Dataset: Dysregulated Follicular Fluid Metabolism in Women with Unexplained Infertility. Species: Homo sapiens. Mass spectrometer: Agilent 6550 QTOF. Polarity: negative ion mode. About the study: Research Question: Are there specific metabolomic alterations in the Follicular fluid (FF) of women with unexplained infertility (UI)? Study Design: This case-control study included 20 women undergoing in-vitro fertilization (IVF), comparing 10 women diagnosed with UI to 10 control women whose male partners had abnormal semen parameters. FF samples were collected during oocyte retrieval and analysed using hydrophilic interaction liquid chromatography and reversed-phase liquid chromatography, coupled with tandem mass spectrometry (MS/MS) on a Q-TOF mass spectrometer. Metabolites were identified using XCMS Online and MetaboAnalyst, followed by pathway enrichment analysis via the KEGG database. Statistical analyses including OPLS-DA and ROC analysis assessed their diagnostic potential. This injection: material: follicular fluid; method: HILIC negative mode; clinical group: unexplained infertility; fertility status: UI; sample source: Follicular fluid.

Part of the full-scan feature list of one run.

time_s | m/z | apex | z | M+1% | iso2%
797 | 399.007 | 9.9e2 | - | - | -
797 | 137.021 | 8.6e2 | - | - | -
797 | 135.971 | 5.9e2 | - | - | -
797 | 370.120 | 5.0e2 | - | - | -
797 | 371.903 | 4.7e2 | - | - | -
797 | 491.016 | 3.4e2 | - | - | -
797 | 481.010 | 2.8e2 | - | - | -
798 | 190.050 | 1.1e3 | - | - | -
798 | 206.987 | 1.1e3 | - | - | -
798 | 135.007 | 7.2e2 | - | - | -
798 | 413.012 | 7.1e2 | - | - | -
798 | 349.237 | 5.1e2 | - | - | -
798 | 453.014 | 4.8e2 | - | - | -
798 | 235.992 | 4.5e2 | - | - | -
798 | 475.025 | 4.3e2 | - | - | -
798 | 459.013 | 4.3e2 | - | - | -
798 | 163.840 | 4.2e2 | - | - | -
798 | 423.003 | 3.9e2 | - | - | -
798 | 250.091 | 3.4e2 | - | - | -
798 | 313.167 | 3.1e2 | - | - | -
799 | 367.001 | 1.1e3 | - | - | -
799 | 260.992 | 1.0e3 | - | - | -
799 | 328.999 | 8.4e2 | - | - | -
799 | 288.991 | 8.3e2 | - | - | -
799 | 313.235 | 7.0e2 | - | - | -
799 | 146.060 | 4.8e2 | - | - | -
799 | 463.235 | 3.6e2 | - | - | -
799 | 460.078 | 3.3e2 | - | - | -
799 | 493.019 | 3.2e2 | - | - | -
800 | 108.021 | 6.3e2 | - | - | -
800 | 353.027 | 5.2e2 | - | - | -
800 | 411.186 | 5.1e2 | - | - | -
800 | 234.004 | 4.7e2 | - | - | -
800 | 447.347 | 3.8e2 | - | - | -
801 | 368.998 | 1.3e3 | - | - | -
801 | 249.086 | 1.2e3 | - | - | -
801 | 196.998 | 1.1e3 | - | - | -
801 | 134.017 | 1.0e3 | - | - | -
801 | 379.003 | 1.0e3 | - | - | -
801 | 302.987 | 9.2e2 | - | - | -
801 | 273.034 | 5.9e2 | - | - | -
801 | 389.079 | 5.0e2 | - | - | -
801 | 285.207 | 4.4e2 | - | - | -
803 | 242.989 | 1.3e3 | - | - | -
803 | 298.995 | 1.2e3 | - | - | -
803 | 304.997 | 1.1e3 | - | - | -
803 | 340.999 | 8.8e2 | - | - | -
803 | 497.276 | 8.1e2 | - | - | -
803 | 145.060 | 7.8e2 | - | - | -
803 | 239.093 | 7.2e2 | - | - | -
803 | 339.252 | 6.2e2 | - | - | -
803 | 403.004 | 6.1e2 | - | - | -
803 | 249.975 | 6.0e2 | - | - | -
804 | 266.989 | 1.3e3 | - | - | -
804 | 151.001 | 1.1e3 | - | - | -
804 | 310.994 | 9.9e2 | - | - | -
804 | 223.129 | 9.4e2 | - | - | -
804 | 172.999 | 9.4e2 | - | - | -
804 | 389.005 | 9.1e2 | - | - | -
804 | 381.002 | 8.7e2 | - | - | -
804 | 189.991 | 8.2e2 | - | - | -
804 | 181.012 | 6.6e2 | - | - | -
804 | 359.097 | 5.9e2 | - | - | -
804 | 238.051 | 5.5e2 | - | - | -
804 | 222.841 | 5.0e2 | - | - | -
807 | 282.982 | 1.2e3 | - | - | -
807 | 260.998 | 1.2e3 | - | - | -
807 | 568.362 | 9.4e2 | - | - | -
807 | 320.990 | 7.9e2 | - | - | -
807 | 385.000 | 7.5e2 | - | - | -
807 | 390.994 | 5.7e2 | - | - | -
807 | 195.101 | 5.2e2 | - | - | -
807 | 471.013 | 3.4e2 | - | - | -
808 | 258.997 | 1.1e3 | - | - | -
808 | 361.004 | 7.0e2 | - | - | -
808 | 393.001 | 6.9e2 | - | - | -
808 | 419.002 | 6.7e2 | - | - | -
808 | 347.222 | 5.9e2 | - | - | -
808 | 143.032 | 5.6e2 | - | - | -
808 | 327.183 | 5.5e2 | - | - | -
808 | 165.017 | 4.5e2 | - | - | -
808 | 416.129 | 4.0e2 | - | - | -
808 | 479.017 | 3.1e2 | - | - | -
808 | 535.400 | 2.9e2 | - | - | -
809 | 347.006 | 8.0e2 | - | - | -
809 | 463.339 | 7.9e2 | - | - | -
809 | 161.044 | 6.8e2 | - | - | -
809 | 431.014 | 5.7e2 | - | - | -
809 | 268.124 | 5.3e2 | - | - | -
809 | 186.871 | 4.7e2 | - | - | -
809 | 443.014 | 4.5e2 | - | - | -
809 | 235.994 | 4.1e2 | - | - | -
809 | 455.014 | 3.5e2 | - | - | -
809 | 498.280 | 2.9e2 | - | - | -
810 | 262.994 | 1.1e3 | - | - | -
810 | 137.025 | 8.4e2 | - | - | -
810 | 248.041 | 7.9e2 | - | - | -
810 | 391.284 | 6.6e2 | - | - | -
810 | 393.015 | 5.3e2 | - | - | -
810 | 245.043 | 4.6e2 | - | - | -
